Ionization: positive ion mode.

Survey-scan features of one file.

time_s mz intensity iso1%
1044 741.878 2.2e1 -
1044 359.233 1.6e1 -
1045 273.169 5.0e1 -
1045 623.458 4.1e1 -
1045 623.629 3.5e1 -
1045 508.483 3.0e1 -
1045 570.579 2.6e1 -
1045 617.593 2.5e1 -
1045 702.873 2.3e1 -
1045 494.475 1.9e1 -
1045 712.681 1.7e1 -
1045 441.298 5.8e1 -
1045 413.274 3.8e1 -
1045 663.674 2.9e1 -
1045 506.474 2.5e1 -
1046 797.529 7.4e1 -
1046 304.975 3.4e1 -
1046 684.638 3.1e1 -
1046 567.562 3.0e1 -
1046 534.501 2.8e1 -
1046 549.519 2.4e1 -
1046 614.568 2.2e1 -
1046 742.749 1.6e1 -
1046 562.535 4.8e1 -
1046 524.519 4.6e1 -
1046 574.542 3.3e1 -
1046 690.696 3.0e1 -
1046 512.513 2.7e1 -
1046 651.661 2.6e1 -
1046 576.931 1.5e1 -
1047 554.571 4.6e1 -
1047 644.611 4.4e1 -
1047 589.552 2.7e1 -
1047 566.889 2.5e1 -
1047 532.494 2.3e1 -
1047 673.647 1.7e1 -
1047 129.989 4.5e1 -
1047 581.584 3.9e1 -
1047 551.534 3.0e1 -
1047 586.529 2.8e1 -
1047 541.560 1.9e1 -
1047 705.710 1.5e1 -
1048 538.537 4.6e1 -
1048 702.693 2.6e1 -
1048 484.499 1.7e1 -
1048 1021.649 7.2e1 60
1048 552.557 5.6e1 -
1048 647.639 3.1e1 -
1048 510.497 3.0e1 -
1048 686.664 2.9e1 -
1048 718.725 1.9e1 -
1048 587.535 1.8e1 -
1049 634.628 7.1e1 -
1049 624.642 5.5e1 -
1049 630.602 4.7e1 -
1049 588.553 4.5e1 -
1049 633.609 3.6e1 -
1049 678.694 3.6e1 -
1049 688.680 3.2e1 -
1049 537.530 2.8e1 -
1049 573.514 1.9e1 -
1049 730.727 1.8e1 -
1049 773.796 1.7e1 -
1050 596.613 6.0e1 -
1050 638.660 4.9e1 50
1050 362.925 4.6e1 -
1050 522.509 3.7e1 -
1050 560.526 2.8e1 -
1050 561.521 2.1e1 -
1050 622.442 7.0e1 -
1050 616.585 4.1e1 -
1051 578.568 7.2e1 -
1051 590.566 5.5e1 -
1051 610.625 5.3e1 -
1051 644.611 4.3e1 -
1051 602.560 3.8e1 -
1051 609.616 3.6e1 -
1051 548.514 3.3e1 -
1051 663.660 3.3e1 -
1051 563.537 2.9e1 -
1051 716.708 1.8e1 -
1051 571.494 1.7e1 -
1051 564.551 5.0e1 -
1051 621.617 3.5e1 -
1051 510.504 3.1e1 -
1051 569.581 2.8e1 -
1051 527.524 1.9e1 -
1052 566.568 7.1e1 -
1052 652.665 3.6e1 -
1052 526.535 3.3e1 -
1052 534.505 2.9e1 -
1052 677.672 2.7e1 -
1052 575.541 2.5e1 -
1052 597.619 2.3e1 -
1052 535.501 2.1e1 -
1052 691.695 1.9e1 -
1052 622.627 7.4e1 -
1052 636.641 6.4e1 -
1052 568.585 5.5e1 -
1052 650.663 4.8e1 -
1052 524.516 4.2e1 -
1052 595.601 3.6e1 -
1052 649.647 3.4e1 -
1052 722.424 2.0e1 -
1052 514.541 1.6e1 -
1053 660.648 4.9e1 -
1053 602.571 4.8e1 -
1053 674.662 4.3e1 -
1053 229.146 4.0e1 -
1053 623.639 3.7e1 -
1053 522.499 2.8e1 -
1053 565.552 2.7e1 -
1053 666.699 2.6e1 -
1053 553.551 2.0e1 -
1053 547.502 1.8e1 -
1053 508.934 1.7e1 -
1053 170.097 1.5e1 -
1053 441.305 5.2e1 -
1053 554.567 4.7e1 -
1053 690.692 3.6e1 -
1053 581.595 3.0e1 -
1053 612.538 2.2e1 -
1053 591.581 2.1e1 -
1053 705.698 1.6e1 -
1053 712.674 1.6e1 -
1054 664.667 3.9e1 -
1054 642.600 2.9e1 -
1054 537.524 2.6e1 -
1054 605.592 2.4e1 -
1054 542.570 2.0e1 -
1054 601.553 1.9e1 -
1054 359.235 1.6e1 -
1054 644.620 4.4e1 -
1054 607.600 3.9e1 -
1054 182.192 3.1e1 -
1054 575.528 2.0e1 -
1054 679.685 1.8e1 -
1054 147.934 1.7e1 -
1054 527.541 1.6e1 -
1055 670.636 2.8e1 -
1055 600.556 2.7e1 -
1055 197.979 2.6e1 -
1055 525.527 2.1e1 -
1055 746.762 1.5e1 -
1055 257.133 1.5e1 -
1055 618.599 6.3e1 -
1055 229.141 3.5e1 -
1055 102.128 3.4e1 -
1055 670.623 2.2e1 -
1055 556.583 1.9e1 -
1055 365.883 1.8e1 -
1055 569.592 1.8e1 -
1055 598.831 1.7e1 -
1055 617.588 1.7e1 -
1056 562.533 4.8e1 -
1056 273.166 4.7e1 -
1056 635.638 3.0e1 -
1056 532.489 2.7e1 -
1056 567.569 2.3e1 -
1056 471.331 2.1e1 -
1056 705.820 1.9e1 -
1056 506.474 1.8e1 -
1056 1022.673 4.1e1 -
1056 186.150 3.8e1 -
1056 471.105 2.7e1 -
1056 534.501 2.7e1 -
1056 773.815 2.2e1 -
1056 702.696 2.0e1 -
1056 585.512 1.5e1 -
1057 105.956 4.8e1 -
1057 684.648 1.8e1 -
1057 537.514 1.6e1 -
1057 566.560 4.6e1 -
1057 413.272 3.7e1 -
1057 546.504 2.5e1 -
1057 970.715 1.6e1 -
1057 1159.750 1.5e1 -
1058 822.519 5.0e1 -
1058 609.609 2.8e1 -
1058 671.648 1.5e1 -
1058 537.912 5.2e1 -
1058 734.807 4.4e1 -
1058 630.594 3.7e1 -
1058 624.643 3.6e1 -
1058 649.646 2.9e1 -
1058 605.577 2.3e1 -
1058 839.849 2.2e1 -
1058 639.665 1.9e1 -
1059 676.674 2.8e1 -
1059 672.866 1.8e1 -
1059 521.488 1.4e1 -
1059 401.936 4.7e1 -
1059 537.918 4.7e1 -
1059 564.547 4.0e1 -
1059 1550.704 2.4e1 -
1059 864.772 1.6e1 -
1060 605.904 6.6e1 -
1060 938.778 4.8e1 -
1060 441.300 4.2e1 -
1060 1317.737 1.8e1 -
